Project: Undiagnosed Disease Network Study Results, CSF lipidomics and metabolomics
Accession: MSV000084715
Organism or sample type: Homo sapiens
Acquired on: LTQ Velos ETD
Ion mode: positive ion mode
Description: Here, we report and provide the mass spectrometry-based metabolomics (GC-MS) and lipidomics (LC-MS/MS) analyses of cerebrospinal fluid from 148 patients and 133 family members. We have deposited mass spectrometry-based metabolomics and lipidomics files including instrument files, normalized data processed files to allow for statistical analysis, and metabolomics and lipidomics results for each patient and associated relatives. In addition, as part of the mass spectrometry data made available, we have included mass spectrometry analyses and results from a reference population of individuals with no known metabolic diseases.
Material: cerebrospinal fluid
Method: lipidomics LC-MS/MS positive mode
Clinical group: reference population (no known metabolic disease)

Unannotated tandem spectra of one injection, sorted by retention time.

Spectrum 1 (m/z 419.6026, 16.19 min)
strong (>30%): 346.578
medium (5-30%): 100.205 345.876

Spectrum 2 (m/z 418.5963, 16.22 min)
strong (>30%): 346.583
medium (5-30%): 100.186
weak (<5%): 345.974

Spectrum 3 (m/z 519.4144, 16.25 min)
strong (>30%): 501.368
medium (5-30%): 311.262 459.448 460.427 461.464 462.423 475.191 477.165 483.116 489.749 502.257 504.148 508.071 510.578

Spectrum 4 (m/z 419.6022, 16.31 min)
strong (>30%): 100.112
medium (5-30%): 101.115 119.129

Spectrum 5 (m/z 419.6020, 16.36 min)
strong (>30%): 100.112
medium (5-30%): 119.129

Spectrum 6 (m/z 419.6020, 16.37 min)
strong (>30%): 100.078
medium (5-30%): 101.116
weak (<5%): 275.137

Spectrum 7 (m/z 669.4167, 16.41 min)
strong (>30%): 611.416
medium (5-30%): 613.187
weak (<5%): 551.162 609.510

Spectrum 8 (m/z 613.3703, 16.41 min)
strong (>30%): 500.243 501.246 557.309
medium (5-30%): 556.306 613.372
weak (<5%): 444.181 445.185 499.242

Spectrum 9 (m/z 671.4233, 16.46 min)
strong (>30%): 612.362 613.380
medium (5-30%): 431.303 487.382 541.313 553.672 559.389 611.339 614.159 615.320 635.137 653.625
weak (<5%): 503.262 556.331

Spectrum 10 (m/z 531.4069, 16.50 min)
strong (>30%): 273.179 291.181 345.197 513.313
medium (5-30%): 111.105
weak (<5%): 167.175 185.185

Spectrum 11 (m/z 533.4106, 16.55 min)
strong (>30%): 273.171 274.193 275.145 345.194 346.202 347.160 514.294 515.328
medium (5-30%): 111.086 125.071 167.150 291.144 292.165 293.155

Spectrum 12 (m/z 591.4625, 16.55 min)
strong (>30%): 532.424 533.437
medium (5-30%): 385.208 387.179 531.705 572.911 573.580 574.608
weak (<5%): 279.153 386.130 403.416 423.017 469.377 549.148

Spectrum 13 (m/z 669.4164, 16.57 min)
strong (>30%): 611.350 613.294
medium (5-30%): 369.185 391.152 427.966 483.463 565.026
weak (<5%): 402.229 429.156 523.440 557.395 585.359 644.174 650.930

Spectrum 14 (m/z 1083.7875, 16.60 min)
strong (>30%): 553.325 663.294 749.478 764.411 799.787 824.632 965.424 967.783 1008.386 1023.424 1025.701 1045.144 1053.267 1066.695

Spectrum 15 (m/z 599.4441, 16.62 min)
strong (>30%): 105.000 298.303 389.368
medium (5-30%): 99.103 162.143 175.020 206.953 321.251 406.727 496.659 595.201

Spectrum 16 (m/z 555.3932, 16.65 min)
strong (>30%): 313.181 314.184 315.176 555.394
medium (5-30%): 263.198 264.201

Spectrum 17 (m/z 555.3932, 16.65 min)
strong (>30%): 313.238 314.159 315.109
medium (5-30%): 499.217

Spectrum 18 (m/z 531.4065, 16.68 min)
strong (>30%): 273.135 291.151 345.195 513.291
medium (5-30%): 111.104 167.164
weak (<5%): 185.146

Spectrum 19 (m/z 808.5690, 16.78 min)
strong (>30%): 649.497 650.420
medium (5-30%): 184.043 222.052 537.323 620.578 621.430 648.541 666.419 678.436 694.450 762.560
weak (<5%): 606.395 634.444

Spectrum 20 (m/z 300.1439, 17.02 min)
strong (>30%): 241.033 256.283 282.258 283.226
medium (5-30%): 99.135 109.120 140.025 186.189 207.234 242.250 255.055 268.203
weak (<5%): 210.041 226.279

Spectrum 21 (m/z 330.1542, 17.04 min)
strong (>30%): 145.051 186.052 258.205 268.286 270.239 311.187 312.254
medium (5-30%): 73.020 207.162 253.261 255.244 269.295 272.310 313.166

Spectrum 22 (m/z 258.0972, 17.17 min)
strong (>30%): 166.106 183.118 198.125 200.028 216.005 230.205 240.228 241.144
medium (5-30%): 158.103 190.081 204.139 211.932 223.005 231.277

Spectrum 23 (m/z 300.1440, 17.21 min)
strong (>30%): 282.183 283.230
medium (5-30%): 95.107 100.123 224.213 240.123 240.765 247.247 265.256 291.096
weak (<5%): 121.146 182.133 214.988 258.090

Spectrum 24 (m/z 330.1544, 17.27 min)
strong (>30%): 185.991 268.310 270.182 312.290
medium (5-30%): 145.140 207.243 237.286 238.245 256.296 258.291 269.311 272.169 311.238 313.266

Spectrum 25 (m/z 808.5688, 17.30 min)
strong (>30%): 184.043 537.234 621.392 650.424 666.411 762.569
medium (5-30%): 222.051 341.096 477.253 606.360 620.434 622.461 648.427 649.435

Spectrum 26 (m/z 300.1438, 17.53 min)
strong (>30%): 94.990 225.284 242.112 242.757 266.334 282.163 283.252
medium (5-30%): 166.116 223.196 237.219 239.030 255.158 258.243 272.127

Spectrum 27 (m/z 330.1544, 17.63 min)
strong (>30%): 186.071 268.236 270.257
medium (5-30%): 207.144 237.291 238.224 256.247 258.318 272.093 273.021 293.936 311.233 312.186 313.128

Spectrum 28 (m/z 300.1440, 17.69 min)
strong (>30%): 282.263 283.189
medium (5-30%): 111.095 147.120 180.147 185.228 186.051 199.016 214.917 240.079 242.081 256.245 258.797 280.335

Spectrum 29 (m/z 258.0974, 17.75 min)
strong (>30%): 95.131 183.205 186.095 199.990 216.759 240.162 241.218
medium (5-30%): 84.102 109.138 184.135 198.122 198.988 219.926 220.840

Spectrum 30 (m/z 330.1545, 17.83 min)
strong (>30%): 186.018 268.237 270.229 312.272
medium (5-30%): 145.173 207.176 213.136 238.246 255.209 256.124 258.106 269.224 311.335 313.205

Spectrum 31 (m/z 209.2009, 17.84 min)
strong (>30%): 149.029 167.027 191.018
medium (5-30%): 139.165 153.170 166.145 182.197
weak (<5%): 189.843

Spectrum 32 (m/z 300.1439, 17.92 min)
strong (>30%): 282.331 283.280
medium (5-30%): 223.160 232.245 239.869 245.100 254.100
weak (<5%): 67.066 100.137 227.185 263.945 285.005

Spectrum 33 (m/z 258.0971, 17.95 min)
strong (>30%): 241.046
medium (5-30%): 94.879 109.144 111.026 112.071 158.136 186.055 198.040 199.000 200.039 201.233 212.103 216.915 240.114

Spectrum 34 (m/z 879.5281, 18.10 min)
strong (>30%): 579.381 613.269
medium (5-30%): 181.026 313.120 369.183 391.224 557.207 669.332 823.455
weak (<5%): 283.109 767.391

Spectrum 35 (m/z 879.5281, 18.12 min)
strong (>30%): 579.373
medium (5-30%): 613.232 669.355 823.483
weak (<5%): 822.620

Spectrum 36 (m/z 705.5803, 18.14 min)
strong (>30%): 184.073
medium (5-30%): 185.077 186.078

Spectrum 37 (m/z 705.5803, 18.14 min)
strong (>30%): 184.043
medium (5-30%): 185.057 186.118 687.617

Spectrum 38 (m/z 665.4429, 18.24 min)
strong (>30%): 609.372 630.511 647.546 648.459
medium (5-30%): 532.598 608.469 629.767 649.812 657.221
weak (<5%): 533.546 541.468 552.481 635.355 646.418

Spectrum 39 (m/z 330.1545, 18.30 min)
strong (>30%): 330.155
medium (5-30%): 145.104 186.058
weak (<5%): 258.098

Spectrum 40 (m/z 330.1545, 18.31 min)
strong (>30%): 186.180 258.158 268.297 270.263 311.299 312.246
medium (5-30%): 145.135 157.082 207.040 256.275 269.210 272.011 298.169 313.187

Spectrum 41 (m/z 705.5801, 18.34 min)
strong (>30%): 184.073
medium (5-30%): 185.077 186.078
weak (<5%): 124.999

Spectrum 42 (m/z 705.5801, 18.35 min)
strong (>30%): 184.061
medium (5-30%): 185.052 186.057 687.598
weak (<5%): 686.678

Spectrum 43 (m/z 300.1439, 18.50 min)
strong (>30%): 282.250 283.305
medium (5-30%): 80.083 93.015 119.104 168.088 185.154 205.188 241.129 258.184
weak (<5%): 106.117 187.155 200.122

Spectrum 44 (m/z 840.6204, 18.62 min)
strong (>30%): 478.330 526.330
medium (5-30%): 146.982 184.073 277.966 569.426 572.471 575.508 597.474 621.471 696.468 755.539
weak (<5%): 102.861 357.337

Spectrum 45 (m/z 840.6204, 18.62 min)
strong (>30%): 526.266 755.521 782.526
medium (5-30%): 478.291 584.338 655.585 699.521 780.587 781.420 804.581 805.495 822.475
weak (<5%): 784.429 823.610

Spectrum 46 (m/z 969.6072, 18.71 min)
strong (>30%): 611.406
medium (5-30%): 245.094 311.258 401.208 612.411 831.648
weak (<5%): 281.247

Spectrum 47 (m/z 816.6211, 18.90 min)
strong (>30%): 502.412 758.607
medium (5-30%): 478.342 675.669 757.631 780.646 781.700 797.774 798.859
weak (<5%): 504.170 756.697 799.626

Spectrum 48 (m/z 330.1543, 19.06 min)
strong (>30%): 145.132 186.027 258.097 270.258 312.288
medium (5-30%): 148.088 207.240 212.984 220.223 256.303 271.185 272.194 311.346 313.183

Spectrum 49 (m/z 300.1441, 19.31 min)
strong (>30%): 282.197 283.223
medium (5-30%): 106.050 165.044 167.969 185.069 212.152 221.262 226.286 232.112 240.001 243.270 244.255 245.198

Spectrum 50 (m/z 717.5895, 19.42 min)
strong (>30%): 184.021
medium (5-30%): 576.517 699.576

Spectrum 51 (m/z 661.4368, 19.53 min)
strong (>30%): 549.312 605.375 661.438
medium (5-30%): 493.250

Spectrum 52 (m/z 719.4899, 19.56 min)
strong (>30%): 184.034
medium (5-30%): 185.008 701.508 719.487

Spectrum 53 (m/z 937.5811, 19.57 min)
strong (>30%): 879.527
medium (5-30%): 794.682 807.719 852.527 878.581
weak (<5%): 579.437 819.808 880.395 901.508 919.536

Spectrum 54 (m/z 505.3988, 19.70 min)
strong (>30%): 487.246 488.300 496.898 497.762
medium (5-30%): 190.980 277.332 376.124 407.384 408.476 445.389 446.654 462.059 469.301 477.570

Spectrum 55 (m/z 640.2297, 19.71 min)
strong (>30%): 237.062
medium (5-30%): 311.053 371.052 385.068
weak (<5%): 207.024 354.993 459.134

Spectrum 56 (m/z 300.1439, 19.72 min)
strong (>30%): 282.256 283.301
medium (5-30%): 81.064 123.091 153.103 159.183 178.128 182.130 199.104 200.116 237.185 254.269 258.986 263.292

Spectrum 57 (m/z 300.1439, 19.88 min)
strong (>30%): 282.350 283.133
medium (5-30%): 211.220 218.095 226.143 232.104 239.284 245.232 264.307 265.111
weak (<5%): 140.148 168.105 181.233 222.188

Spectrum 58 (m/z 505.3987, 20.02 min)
strong (>30%): 487.431 488.303 497.013
medium (5-30%): 362.447 364.224 405.399 431.377 445.313 446.304 447.867 455.375 469.504 495.729 497.977

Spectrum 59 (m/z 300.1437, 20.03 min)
strong (>30%): 240.059 259.017 283.265
medium (5-30%): 54.940 128.169 129.102 163.144 199.114 225.108 226.269 239.284 245.174 265.205 272.293

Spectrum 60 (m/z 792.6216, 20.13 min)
strong (>30%): 264.215 612.588 630.580
medium (5-30%): 478.375 614.608 651.552 734.572 774.504

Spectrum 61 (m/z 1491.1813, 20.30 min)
strong (>30%): 731.662 760.644 943.685
medium (5-30%): 774.667 944.631
weak (<5%): 745.779 761.622

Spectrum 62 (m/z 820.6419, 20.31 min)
strong (>30%): 184.018 762.666 782.625
medium (5-30%): 478.442 504.386 639.898 640.676 651.631 761.497 783.680 803.496
weak (<5%): 505.533 658.609 802.304

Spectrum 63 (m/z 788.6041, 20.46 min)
strong (>30%): 183.984
medium (5-30%): 185.027 186.030

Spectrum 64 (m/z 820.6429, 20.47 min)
strong (>30%): 184.021 504.330 761.530 762.708 782.605
medium (5-30%): 478.344 505.353 506.385 637.589 760.698 783.603 784.596 802.762 803.734

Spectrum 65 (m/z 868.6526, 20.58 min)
strong (>30%): 146.982 504.345 506.361 526.329 625.516
medium (5-30%): 153.198 165.049 184.071 396.313 603.542 627.530 749.505 808.585 845.433

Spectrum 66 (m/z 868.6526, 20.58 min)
strong (>30%): 810.562
medium (5-30%): 506.388 526.358 808.523 809.503
weak (<5%): 832.605

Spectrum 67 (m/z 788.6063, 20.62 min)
strong (>30%): 184.041
medium (5-30%): 185.007 186.014

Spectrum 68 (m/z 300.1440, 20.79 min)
strong (>30%): 282.274 283.176
medium (5-30%): 125.155 135.158 151.126 236.259 241.090 242.059 245.009 257.198 258.175 264.102 266.103 268.334

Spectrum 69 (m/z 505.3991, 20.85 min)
strong (>30%): 447.334 487.443 488.325 496.712
medium (5-30%): 253.038 287.222 412.831 446.232 449.471 469.321 475.811 486.438
weak (<5%): 445.130 476.861

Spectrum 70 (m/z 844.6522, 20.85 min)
strong (>30%): 184.073 502.329 506.361
medium (5-30%): 146.982
weak (<5%): 124.999 242.020 277.965 443.258 504.347 625.521

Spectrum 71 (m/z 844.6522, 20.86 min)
strong (>30%): 502.319 786.648
medium (5-30%): 184.105 506.403 661.535 784.757 785.560 808.610 809.602 826.669
weak (<5%): 504.439 703.555 787.681 810.597

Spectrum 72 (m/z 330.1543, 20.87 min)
strong (>30%): 330.155
medium (5-30%): 145.104 186.058
weak (<5%): 258.098

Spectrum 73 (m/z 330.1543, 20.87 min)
strong (>30%): 186.023 207.159 268.262 270.181 311.358 312.309 313.092
medium (5-30%): 145.186 237.204 256.263 258.046 269.216 270.984 272.243

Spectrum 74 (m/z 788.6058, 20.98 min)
strong (>30%): 184.062
medium (5-30%): 185.064 186.051 729.635 745.429
weak (<5%): 404.379 506.320 712.634 730.726 770.486

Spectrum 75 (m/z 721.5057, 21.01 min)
strong (>30%): 184.130 663.540 703.657 705.566
medium (5-30%): 186.024 464.313 465.367 574.467 597.590 605.332 661.441 685.665 686.527 704.586

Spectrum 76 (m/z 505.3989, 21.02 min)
strong (>30%): 487.341 488.340 496.814
medium (5-30%): 253.048 385.240 389.279 407.351 445.084 447.382 449.444 463.157 469.512 477.369 497.422

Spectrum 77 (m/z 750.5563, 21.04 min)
strong (>30%): 184.073
medium (5-30%): 185.077 186.078

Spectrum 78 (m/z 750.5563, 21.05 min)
strong (>30%): 184.017
medium (5-30%): 185.043 364.193 387.324 626.564 663.496 732.621
weak (<5%): 186.083 625.675 651.690

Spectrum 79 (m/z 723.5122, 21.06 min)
strong (>30%): 663.486 664.483
medium (5-30%): 599.579 687.469 705.601 706.596
weak (<5%): 608.520

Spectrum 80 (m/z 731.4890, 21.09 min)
strong (>30%): 184.073 495.265 551.328 607.391
medium (5-30%): 663.452 731.498
weak (<5%): 125.000 439.205

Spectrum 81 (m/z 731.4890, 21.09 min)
strong (>30%): 663.364
medium (5-30%): 184.006

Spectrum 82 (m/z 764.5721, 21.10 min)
strong (>30%): 184.095 378.241 387.281 404.353 623.581 663.639 746.534 747.506 748.593
medium (5-30%): 344.274 479.224 500.354 704.554 721.688

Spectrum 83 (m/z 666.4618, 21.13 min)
strong (>30%): 283.263 309.279 497.273 498.275 553.336 554.338 610.400
medium (5-30%): 440.209 441.206 442.215 495.261 496.270 552.327 609.397

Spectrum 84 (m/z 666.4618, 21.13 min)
strong (>30%): 609.548 610.425
medium (5-30%): 553.376 554.377
weak (<5%): 608.602

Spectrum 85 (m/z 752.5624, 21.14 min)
strong (>30%): 611.539
medium (5-30%): 364.280 389.344 390.257
weak (<5%): 734.644

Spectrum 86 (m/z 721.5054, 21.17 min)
strong (>30%): 184.075 185.081 187.115 663.668 676.354
medium (5-30%): 186.186 479.325 549.294 598.508 631.418 664.320 683.482 694.547 703.490

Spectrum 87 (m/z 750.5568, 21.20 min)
strong (>30%): 184.131 364.341 609.592 663.409 691.610
medium (5-30%): 625.570 626.578 664.469 690.514 707.555 715.594 721.854 731.633 732.827

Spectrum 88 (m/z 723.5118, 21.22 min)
strong (>30%): 184.073
medium (5-30%): 185.076 186.078 495.229 551.313
weak (<5%): 180.003 196.910 258.306 275.890 371.086 415.921 462.127 503.112 585.165

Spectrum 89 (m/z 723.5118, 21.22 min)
strong (>30%): 184.027 185.103 663.463 664.553 705.500 706.519
medium (5-30%): 186.127 462.389 598.752 599.613 608.389 625.582 665.191
weak (<5%): 691.608

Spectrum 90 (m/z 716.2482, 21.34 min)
strong (>30%): 237.079 239.076
medium (5-30%): 184.073 238.080
weak (<5%): 221.085 311.098

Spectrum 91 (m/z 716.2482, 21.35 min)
strong (>30%): 237.060 238.047 239.076
medium (5-30%): 207.012 311.070 312.057 313.083 355.023 371.066 373.167 447.171 461.159
weak (<5%): 357.034 372.124
